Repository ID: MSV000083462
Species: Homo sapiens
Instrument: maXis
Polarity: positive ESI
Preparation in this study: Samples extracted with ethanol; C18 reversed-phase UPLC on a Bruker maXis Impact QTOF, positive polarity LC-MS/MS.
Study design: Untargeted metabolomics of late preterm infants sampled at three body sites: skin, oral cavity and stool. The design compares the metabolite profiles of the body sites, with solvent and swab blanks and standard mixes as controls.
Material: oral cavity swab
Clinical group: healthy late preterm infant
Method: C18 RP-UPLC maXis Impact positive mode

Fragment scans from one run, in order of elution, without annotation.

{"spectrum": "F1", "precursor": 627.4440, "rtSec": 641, "peaks": [[99.081,33],[115.078,36],[117.090,89],[155.083,29],[174.073,47],[175.132,39],[186.125,40],[232.115,43],[313.202,26],[331.216,33],[371.241,29],[380.248,32],[389.253,53],[409.273,45],[409.772,27],[429.282,28],[438.291,52],[438.793,36],[447.300,73],[448.296,30],[467.311,51],[467.811,31],[487.332,27],[496.330,35],[503.320,31],[505.334,100],[506.333,28],[525.350,27],[554.376,36],[563.382,86],[564.387,25],[619.405,30],[621.418,71],[622.428,42],[624.034,94]]}

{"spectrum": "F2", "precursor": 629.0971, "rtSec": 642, "peaks": [[99.082,2],[115.075,3],[117.092,5],[157.103,2],[174.072,5],[175.134,3],[186.125,4],[203.096,3],[209.033,2],[232.115,3],[249.064,3],[261.134,3],[307.105,2],[313.200,3],[331.212,3],[351.225,2],[380.245,3],[389.253,9],[390.256,3],[409.267,5],[438.291,5],[438.794,3],[445.275,2],[447.293,10],[467.310,5],[467.810,4],[496.329,4],[496.826,2],[505.334,11],[506.339,2],[525.359,2],[563.379,7],[564.379,2],[621.420,7],[622.431,3],[629.098,100]]}

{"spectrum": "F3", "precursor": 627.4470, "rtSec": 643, "peaks": [[115.076,35],[117.091,54],[157.103,29],[174.072,34],[175.133,44],[186.127,38],[203.094,34],[215.144,19],[232.114,44],[233.175,30],[261.137,26],[313.201,38],[331.210,43],[351.226,40],[371.244,43],[380.245,38],[389.250,61],[390.251,28],[409.271,55],[409.772,29],[438.290,76],[438.790,25],[447.293,100],[448.298,31],[467.309,56],[496.334,45],[503.319,26],[505.336,85],[506.341,24],[525.354,36],[554.374,18],[563.378,90],[564.385,30],[621.420,94],[622.423,39],[624.035,45]]}

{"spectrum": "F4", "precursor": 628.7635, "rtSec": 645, "peaks": [[117.091,6],[155.079,2],[174.072,4],[175.133,4],[186.124,3],[203.094,3],[232.115,4],[233.175,2],[249.064,2],[261.137,2],[307.105,2],[313.199,4],[331.211,3],[371.242,3],[380.247,4],[380.748,2],[389.252,7],[409.272,5],[409.774,2],[438.291,4],[438.794,2],[447.294,9],[448.298,2],[467.309,5],[467.811,2],[496.336,3],[496.830,2],[503.319,2],[505.337,8],[525.355,3],[554.368,2],[563.378,7],[564.384,2],[621.423,9],[622.425,2],[628.764,100]]}

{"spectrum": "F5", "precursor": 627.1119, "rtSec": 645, "peaks": [[99.080,23],[115.077,19],[117.092,63],[157.107,24],[174.074,39],[175.135,36],[186.127,23],[203.095,27],[232.115,39],[233.174,24],[313.200,36],[331.210,30],[351.224,17],[371.242,25],[380.248,52],[389.253,85],[409.271,64],[409.766,29],[429.285,18],[438.291,55],[438.789,21],[447.295,100],[448.300,20],[467.311,33],[467.813,22],[496.332,34],[496.836,19],[505.338,97],[506.338,20],[525.354,20],[525.856,16],[563.376,60],[564.375,18],[621.422,70],[622.425,28],[624.037,34]]}

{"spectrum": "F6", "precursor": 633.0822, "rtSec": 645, "peaks": [[99.081,9],[117.090,8],[174.073,36],[175.071,10],[175.135,7],[191.024,7],[203.094,21],[204.095,9],[207.016,8],[209.031,15],[232.115,24],[247.047,12],[249.062,22],[251.061,11],[261.136,13],[290.156,8],[305.092,7],[307.106,20],[319.180,6],[365.148,19],[367.146,7],[389.251,6],[423.186,9],[447.294,11],[481.231,14],[505.335,15],[539.271,14],[563.378,15],[597.315,14],[621.423,21],[622.423,7],[629.097,13],[629.431,100],[629.766,97],[630.098,53],[630.434,15]]}

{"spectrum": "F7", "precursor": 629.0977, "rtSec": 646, "peaks": [[99.081,2],[117.092,5],[155.080,2],[174.073,4],[175.134,4],[186.125,3],[203.095,3],[232.115,2],[233.175,3],[247.049,2],[249.063,4],[261.136,2],[307.108,2],[313.200,4],[331.210,2],[342.222,2],[351.226,3],[365.149,2],[371.240,3],[380.250,3],[389.253,7],[409.269,5],[438.288,4],[447.294,8],[448.299,2],[467.308,4],[467.811,2],[496.330,3],[505.336,9],[525.353,3],[554.373,2],[563.378,7],[564.378,2],[621.421,9],[622.428,3],[629.098,100]]}

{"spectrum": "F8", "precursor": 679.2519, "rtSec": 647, "peaks": [[243.099,2],[337.105,47],[338.109,14],[339.107,1],[365.018,1],[365.053,2],[365.137,100],[366.140,27],[367.141,2],[677.466,1]]}

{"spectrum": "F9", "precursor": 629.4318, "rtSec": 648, "peaks": [[117.092,8],[174.072,5],[175.135,4],[203.094,6],[232.114,5],[249.064,4],[261.134,4],[307.106,5],[313.200,6],[331.212,4],[371.242,4],[380.247,8],[389.253,15],[409.269,10],[409.773,6],[423.195,5],[438.291,9],[438.791,5],[447.293,16],[448.297,6],[467.309,10],[467.811,5],[481.227,4],[496.332,8],[496.832,4],[505.337,15],[506.333,5],[525.349,5],[525.856,3],[554.378,4],[563.375,12],[564.379,3],[597.316,4],[621.418,15],[622.423,5],[629.432,100]]}

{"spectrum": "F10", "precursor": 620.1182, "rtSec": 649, "peaks": [[108.086,7],[117.091,10],[157.105,8],[157.120,6],[175.134,9],[233.175,11],[313.202,10],[331.208,7],[331.954,8],[351.229,9],[371.240,10],[380.248,14],[380.747,9],[389.253,26],[393.973,21],[409.272,16],[409.770,7],[413.975,11],[415.968,14],[438.288,19],[438.793,6],[447.292,23],[448.296,6],[455.987,12],[467.312,17],[467.811,7],[475.995,18],[477.989,31],[496.334,8],[496.831,9],[505.337,16],[525.350,7],[540.008,100],[541.005,9],[558.017,26],[563.377,13]]}

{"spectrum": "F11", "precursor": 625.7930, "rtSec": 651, "peaks": [[99.081,6],[115.076,5],[117.092,13],[175.135,9],[186.125,6],[215.146,5],[313.201,8],[331.210,6],[351.227,6],[371.243,5],[380.247,11],[389.253,19],[390.256,5],[409.265,16],[409.772,5],[438.290,21],[438.790,6],[447.295,25],[448.301,7],[467.313,12],[467.812,8],[477.990,5],[496.332,10],[505.334,18],[506.339,7],[525.353,7],[525.848,7],[540.008,10],[541.012,7],[563.376,22],[564.383,5],[621.417,23],[622.032,57],[622.423,9],[623.031,100],[624.034,18]]}

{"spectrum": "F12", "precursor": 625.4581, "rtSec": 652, "peaks": [[117.091,2],[174.072,1],[175.133,2],[203.094,2],[233.177,1],[313.201,2],[331.952,2],[351.227,1],[351.957,1],[380.248,1],[389.253,3],[393.971,3],[409.270,3],[409.774,1],[413.978,2],[415.973,2],[438.288,1],[438.795,1],[447.294,4],[455.989,3],[467.315,2],[467.808,1],[475.992,2],[477.991,4],[496.329,2],[496.829,1],[505.338,3],[540.009,12],[541.009,2],[558.017,4],[563.379,2],[564.379,1],[621.422,3],[622.030,100],[622.428,1],[623.033,23]]}

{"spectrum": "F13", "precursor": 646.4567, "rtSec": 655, "peaks": [[87.045,20],[99.082,16],[115.076,36],[117.091,64],[157.103,20],[157.125,19],[175.134,38],[186.124,23],[233.175,25],[313.200,29],[331.209,29],[337.106,100],[342.225,22],[380.248,41],[380.750,15],[387.236,16],[389.252,53],[400.261,16],[409.269,53],[438.291,59],[447.296,81],[448.301,16],[467.310,42],[467.810,18],[496.332,43],[503.323,19],[505.336,64],[506.341,20],[525.355,22],[525.854,20],[554.371,16],[561.356,29],[563.375,58],[619.402,18],[621.421,62],[622.421,23]]}

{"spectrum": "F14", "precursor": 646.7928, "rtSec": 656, "peaks": [[87.046,15],[115.076,19],[117.092,36],[157.105,11],[157.120,12],[174.072,12],[175.134,35],[186.127,13],[233.176,18],[261.135,14],[313.200,19],[331.211,15],[337.106,100],[371.239,16],[380.249,24],[389.252,45],[409.268,28],[409.773,17],[429.283,14],[438.288,37],[438.794,15],[445.283,14],[447.294,40],[467.313,35],[467.814,17],[487.326,11],[496.333,32],[496.837,18],[505.335,58],[506.344,21],[525.353,13],[554.373,20],[563.381,42],[564.385,12],[621.415,49],[622.423,18]]}

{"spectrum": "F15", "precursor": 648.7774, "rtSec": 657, "peaks": [[117.092,7],[157.107,4],[174.073,5],[175.134,6],[186.127,7],[203.094,3],[233.176,3],[249.065,4],[313.201,5],[331.211,5],[337.105,61],[338.109,6],[351.223,4],[371.242,6],[380.247,7],[380.752,4],[389.253,12],[408.261,3],[409.267,10],[438.291,10],[438.790,6],[439.290,3],[447.295,19],[467.311,7],[467.813,5],[496.332,7],[496.835,4],[505.337,10],[506.338,4],[525.354,4],[554.373,3],[563.377,9],[564.382,5],[621.423,13],[622.425,4],[648.779,100]]}

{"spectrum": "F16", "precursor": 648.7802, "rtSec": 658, "peaks": [[115.076,4],[117.092,8],[157.124,3],[175.133,6],[203.094,3],[232.115,5],[233.176,4],[313.197,5],[331.210,4],[337.105,38],[338.105,4],[342.221,3],[351.226,5],[371.238,3],[380.250,9],[389.252,11],[409.270,8],[409.770,5],[438.290,10],[438.788,5],[447.293,14],[448.293,3],[467.312,9],[467.815,4],[496.332,8],[496.833,4],[503.319,3],[505.336,14],[506.343,4],[525.356,6],[525.859,4],[563.378,11],[564.380,4],[621.419,12],[622.424,4],[648.780,100]]}

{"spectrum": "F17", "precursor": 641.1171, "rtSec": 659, "peaks": [[108.087,30],[115.076,33],[117.092,65],[157.105,20],[157.122,18],[175.134,40],[186.125,20],[215.145,17],[233.176,39],[313.202,31],[331.212,26],[351.225,33],[351.729,21],[371.241,36],[380.246,41],[389.250,65],[409.270,40],[409.773,30],[438.290,49],[438.786,17],[447.293,100],[448.303,23],[467.307,58],[467.813,25],[496.332,49],[496.833,16],[503.325,19],[505.338,81],[506.339,34],[525.354,25],[554.376,17],[561.364,17],[563.375,59],[621.422,66],[622.427,19],[638.091,22]]}

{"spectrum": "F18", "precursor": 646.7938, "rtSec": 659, "peaks": [[99.080,26],[115.076,18],[117.092,55],[157.122,18],[175.133,30],[186.125,25],[203.094,21],[233.176,18],[313.202,36],[322.205,19],[331.211,33],[337.106,68],[342.218,18],[351.228,20],[371.242,29],[380.249,53],[389.252,82],[409.269,65],[409.771,29],[429.282,22],[438.289,59],[438.792,28],[447.293,100],[448.296,30],[467.312,50],[467.814,38],[496.332,47],[496.834,23],[505.335,88],[506.338,28],[525.353,22],[554.372,20],[563.377,68],[564.383,28],[621.421,79],[622.424,24]]}

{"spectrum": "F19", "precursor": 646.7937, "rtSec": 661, "peaks": [[117.091,51],[157.105,17],[157.123,15],[174.073,15],[175.134,42],[186.125,31],[203.094,14],[215.145,14],[233.176,19],[313.200,29],[331.210,22],[337.107,44],[351.225,24],[371.241,23],[380.247,36],[380.750,16],[389.252,57],[409.269,48],[409.772,20],[429.289,17],[438.291,47],[438.790,25],[447.294,100],[448.299,22],[467.309,48],[467.810,23],[496.331,32],[496.833,27],[505.335,85],[506.341,23],[525.352,21],[525.858,16],[563.379,68],[564.381,18],[621.418,70],[622.427,23]]}

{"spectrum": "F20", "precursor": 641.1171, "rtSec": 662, "peaks": [[99.082,19],[108.086,14],[115.077,12],[117.091,52],[157.104,17],[157.123,14],[175.134,39],[186.125,13],[215.146,13],[233.174,26],[313.198,18],[331.209,28],[351.224,13],[371.242,25],[380.251,38],[389.253,61],[409.269,45],[409.770,16],[429.284,14],[438.290,49],[438.786,19],[447.295,100],[448.300,19],[467.311,37],[467.811,16],[496.331,32],[496.832,18],[503.316,13],[505.338,53],[506.340,17],[525.349,24],[554.376,14],[563.378,46],[564.381,12],[621.420,41],[622.420,16]]}

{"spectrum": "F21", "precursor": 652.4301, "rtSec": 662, "peaks": [[99.081,5],[174.073,14],[175.070,6],[175.133,6],[203.093,15],[204.091,8],[207.017,5],[209.032,8],[232.116,11],[247.049,6],[249.060,11],[251.060,7],[261.135,8],[262.136,5],[289.093,6],[305.091,5],[307.107,13],[309.100,6],[337.106,85],[338.111,17],[365.147,11],[423.187,6],[447.295,8],[481.231,6],[483.231,6],[505.336,10],[539.276,8],[563.378,10],[597.313,6],[621.419,14],[622.424,5],[648.446,15],[648.780,91],[649.114,100],[649.449,42],[649.783,15]]}

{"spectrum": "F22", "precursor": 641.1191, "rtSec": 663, "peaks": [[87.045,18],[99.081,24],[108.086,17],[115.076,23],[117.091,68],[157.104,23],[157.124,22],[175.134,51],[186.125,38],[233.178,27],[313.199,26],[331.212,23],[351.226,16],[371.244,25],[380.247,51],[380.749,22],[389.252,66],[390.254,18],[409.269,52],[409.771,21],[438.288,47],[438.790,19],[447.294,99],[448.294,18],[467.311,57],[467.813,20],[496.331,42],[505.337,100],[506.339,19],[525.353,26],[525.854,21],[554.371,20],[563.378,59],[564.381,20],[621.418,54],[622.424,18]]}

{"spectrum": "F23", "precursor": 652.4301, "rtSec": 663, "peaks": [[99.079,7],[155.080,5],[174.073,13],[175.070,8],[203.093,15],[204.091,5],[209.032,12],[211.028,6],[232.114,14],[247.049,9],[249.064,17],[251.061,6],[261.137,7],[262.136,6],[305.091,6],[307.105,14],[309.100,6],[337.106,90],[338.110,19],[365.147,7],[389.257,5],[423.192,11],[447.299,6],[481.228,7],[505.333,13],[539.274,10],[563.379,11],[597.317,8],[621.428,13],[622.418,7],[648.443,18],[648.779,90],[649.115,100],[649.450,63],[649.782,18],[650.121,6]]}

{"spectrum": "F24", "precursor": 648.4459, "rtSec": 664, "peaks": [[99.081,2],[117.091,6],[157.105,3],[157.122,2],[174.073,2],[175.133,4],[186.125,3],[233.175,2],[313.200,4],[331.210,2],[337.105,11],[342.223,2],[351.226,3],[371.242,3],[380.248,5],[380.748,2],[389.253,9],[409.267,6],[409.773,3],[438.289,7],[438.789,3],[447.295,10],[448.296,2],[467.312,7],[467.809,4],[496.333,4],[496.833,3],[505.336,10],[506.341,3],[525.356,4],[554.372,3],[563.376,8],[564.379,3],[621.420,8],[622.425,3],[648.446,100]]}

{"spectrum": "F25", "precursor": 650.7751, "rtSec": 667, "peaks": [[117.092,2],[174.074,2],[175.070,1],[203.094,2],[209.033,1],[232.117,2],[247.049,1],[249.064,2],[261.135,1],[290.157,1],[307.108,1],[337.105,24],[338.112,5],[365.145,2],[389.253,2],[423.187,1],[438.801,1],[447.296,2],[481.234,1],[505.335,2],[506.337,1],[539.279,2],[563.376,2],[597.312,1],[621.425,2],[622.415,1],[647.768,1],[648.110,83],[648.220,1],[648.445,100],[648.646,1],[648.780,56],[649.114,24]]}

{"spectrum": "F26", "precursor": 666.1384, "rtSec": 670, "peaks": [[87.046,33],[115.075,40],[117.093,43],[157.102,33],[157.124,38],[175.132,41],[232.118,28],[233.176,50],[331.210,42],[351.722,26],[365.133,26],[379.239,46],[380.244,57],[389.253,100],[408.266,29],[409.264,43],[409.767,28],[438.290,89],[445.279,57],[447.292,95],[448.300,32],[466.303,36],[467.312,61],[467.815,37],[496.331,39],[503.325,39],[505.332,83],[525.847,29],[554.384,28],[561.363,26],[563.377,55],[564.381,26],[619.397,27],[621.420,85],[663.468,93],[664.467,48]]}

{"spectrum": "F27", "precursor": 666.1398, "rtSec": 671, "peaks": [[115.075,19],[117.091,60],[157.105,34],[157.122,31],[175.134,53],[186.125,23],[215.162,20],[233.174,43],[313.202,41],[331.211,24],[351.225,21],[371.240,37],[380.249,50],[380.752,27],[389.254,100],[390.255,20],[409.269,52],[409.772,23],[429.288,23],[438.290,54],[438.788,34],[445.277,25],[447.295,92],[467.311,54],[467.819,23],[496.334,45],[505.340,59],[525.352,36],[563.378,71],[583.392,23],[612.424,19],[619.406,26],[621.422,56],[622.424,21],[663.467,70],[664.472,23]]}

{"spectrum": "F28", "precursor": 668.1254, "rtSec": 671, "peaks": [[99.082,4],[117.091,9],[175.134,8],[186.125,7],[203.093,4],[215.147,4],[273.186,4],[313.200,5],[331.209,6],[351.221,5],[371.241,6],[380.250,7],[380.751,6],[389.249,12],[390.255,4],[409.272,9],[409.767,7],[423.187,4],[438.288,16],[438.791,4],[447.297,16],[448.295,6],[467.309,10],[467.813,6],[496.333,11],[496.831,6],[503.319,4],[505.337,15],[506.338,5],[525.351,8],[554.371,4],[563.376,11],[619.401,3],[621.420,9],[668.127,100]]}

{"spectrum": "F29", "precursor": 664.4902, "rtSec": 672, "peaks": [[99.080,25],[115.076,27],[117.091,64],[157.123,22],[175.133,38],[186.124,35],[233.178,34],[244.165,18],[313.201,25],[331.209,21],[342.221,19],[351.228,34],[351.727,24],[371.240,27],[380.248,47],[380.750,21],[389.251,67],[390.254,17],[409.268,63],[409.773,25],[438.292,59],[438.792,40],[445.280,25],[447.295,100],[448.301,42],[467.309,48],[467.812,39],[496.331,40],[496.832,25],[505.334,57],[506.341,20],[525.355,44],[563.377,72],[564.388,17],[621.420,80],[622.425,23]]}

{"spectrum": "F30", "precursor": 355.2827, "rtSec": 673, "peaks": [[105.033,13],[149.061,8],[153.996,6],[265.000,4],[285.027,5],[355.283,100]]}

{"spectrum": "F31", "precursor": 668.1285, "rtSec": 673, "peaks": [[115.078,4],[117.091,13],[157.105,4],[157.123,4],[175.133,7],[186.125,6],[232.114,3],[233.177,6],[313.200,5],[331.211,4],[342.220,4],[351.230,5],[371.242,4],[380.248,9],[389.251,10],[409.268,14],[409.772,4],[429.284,4],[438.288,13],[438.793,6],[447.294,16],[448.296,4],[467.310,12],[467.811,8],[496.335,11],[496.838,4],[505.336,14],[506.342,4],[525.356,6],[525.854,5],[554.378,6],[563.378,10],[564.385,4],[621.421,13],[622.423,5],[668.126,100]]}

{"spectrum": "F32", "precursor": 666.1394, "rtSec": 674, "peaks": [[87.045,18],[99.082,17],[115.076,20],[117.092,41],[157.103,30],[175.134,50],[186.124,34],[233.176,23],[313.198,24],[322.206,17],[331.212,22],[351.227,27],[371.242,26],[380.245,49],[380.747,19],[389.253,57],[409.269,61],[409.768,26],[429.286,18],[438.289,59],[438.790,20],[447.293,100],[448.298,19],[467.310,60],[467.813,18],[496.330,43],[496.835,22],[505.335,66],[506.340,19],[525.358,40],[525.856,20],[563.378,64],[564.384,25],[621.419,64],[622.418,22],[663.467,20]]}

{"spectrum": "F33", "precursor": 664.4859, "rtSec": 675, "peaks": [[87.045,17],[115.076,22],[117.092,57],[157.105,24],[157.123,25],[175.133,44],[186.124,31],[215.147,20],[233.176,25],[313.199,24],[331.210,29],[351.225,22],[371.243,26],[380.247,37],[380.751,24],[389.252,76],[409.268,64],[409.769,20],[429.286,18],[438.288,50],[438.791,43],[447.293,100],[448.298,26],[467.310,56],[467.816,39],[487.331,17],[496.331,59],[496.836,20],[505.337,70],[506.339,30],[525.350,34],[554.370,21],[563.378,78],[564.382,18],[621.421,69],[622.422,22]]}

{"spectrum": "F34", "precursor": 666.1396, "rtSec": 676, "peaks": [[87.045,16],[99.081,31],[115.075,18],[117.091,49],[157.106,20],[157.121,20],[175.134,41],[186.126,30],[233.175,29],[313.200,34],[331.210,24],[351.229,16],[371.241,34],[380.247,48],[380.750,22],[389.252,74],[409.270,66],[409.771,17],[438.289,67],[438.788,27],[447.293,100],[448.300,14],[467.310,43],[467.812,30],[496.328,47],[496.835,21],[505.337,73],[506.336,19],[525.352,34],[525.857,18],[554.372,18],[563.380,68],[564.379,27],[621.421,69],[622.425,25],[663.465,17]]}

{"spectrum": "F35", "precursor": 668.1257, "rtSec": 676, "peaks": [[117.092,9],[157.104,4],[157.123,3],[175.133,5],[186.124,5],[215.147,4],[313.203,5],[331.212,4],[351.227,4],[351.729,3],[371.238,4],[380.247,8],[380.749,4],[389.252,11],[390.257,3],[409.269,10],[409.769,4],[429.283,3],[438.289,11],[438.789,5],[447.295,14],[448.298,4],[467.312,12],[467.810,4],[496.332,10],[496.831,5],[505.334,12],[506.341,4],[525.350,6],[525.858,3],[554.374,4],[563.377,11],[564.380,3],[621.419,9],[622.423,3],[668.126,100]]}

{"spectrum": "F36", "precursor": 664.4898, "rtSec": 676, "peaks": [[115.076,21],[117.092,67],[157.104,26],[157.122,19],[175.134,46],[186.125,38],[233.176,37],[313.198,33],[331.211,26],[342.220,18],[351.226,27],[371.241,29],[380.248,49],[380.745,20],[389.253,81],[390.254,23],[409.268,72],[409.770,37],[438.290,96],[438.792,34],[447.294,93],[448.297,23],[467.309,62],[467.810,30],[496.331,48],[496.833,39],[505.335,100],[506.337,21],[525.354,38],[554.372,29],[554.876,17],[563.378,70],[564.382,28],[583.393,18],[621.421,82],[622.424,28]]}

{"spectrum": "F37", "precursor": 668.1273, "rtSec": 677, "peaks": [[99.082,2],[117.092,8],[157.105,3],[157.122,3],[175.134,5],[186.125,4],[233.177,3],[313.201,4],[322.203,2],[331.212,4],[351.227,6],[371.242,4],[380.248,10],[380.750,5],[389.251,12],[409.269,11],[409.771,4],[438.290,12],[438.790,5],[447.295,14],[448.298,4],[467.309,10],[467.815,5],[496.330,9],[496.834,6],[505.337,13],[506.336,3],[525.353,7],[525.854,4],[554.372,4],[563.377,11],[564.382,3],[583.400,3],[621.420,12],[622.424,4],[668.127,100]]}

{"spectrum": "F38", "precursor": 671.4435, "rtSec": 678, "peaks": [[117.092,2],[155.079,2],[174.074,4],[203.094,4],[209.033,2],[232.117,5],[247.049,3],[249.065,3],[251.060,1],[261.137,2],[262.133,2],[290.158,1],[305.094,2],[307.105,1],[347.137,2],[365.148,3],[389.256,1],[423.190,3],[447.292,2],[481.233,3],[505.338,2],[539.272,3],[563.379,3],[564.376,1],[597.314,2],[621.420,2],[655.355,2],[657.366,1],[667.459,7],[667.792,72],[668.128,100],[668.275,1],[668.462,63],[668.793,22],[669.130,8],[669.465,2]]}

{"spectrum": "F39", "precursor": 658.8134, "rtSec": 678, "peaks": [[99.081,21],[108.086,28],[115.077,18],[117.092,78],[157.109,33],[175.133,65],[186.126,22],[233.176,37],[273.191,22],[313.201,25],[331.210,24],[351.228,33],[371.241,33],[380.248,62],[380.749,17],[389.251,75],[390.254,18],[409.271,63],[409.765,24],[438.288,56],[438.791,30],[445.278,17],[447.295,100],[467.312,77],[467.815,25],[468.320,18],[487.326,16],[496.332,48],[496.843,18],[505.337,87],[506.338,22],[525.354,34],[525.857,18],[554.378,21],[563.379,55],[621.420,37]]}

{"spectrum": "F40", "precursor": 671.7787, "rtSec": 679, "peaks": [[99.082,3],[155.079,4],[174.074,8],[175.072,6],[203.093,8],[209.032,4],[232.115,9],[247.048,5],[249.064,8],[251.061,3],[261.135,4],[291.158,3],[305.090,5],[307.108,4],[365.146,5],[367.144,3],[389.249,3],[423.189,5],[447.291,4],[481.233,5],[505.341,5],[539.277,5],[563.378,6],[597.315,4],[621.419,7],[655.358,4],[657.352,3],[667.454,4],[667.792,18],[668.128,100],[668.463,100],[668.795,44],[669.129,17],[669.469,5]]}
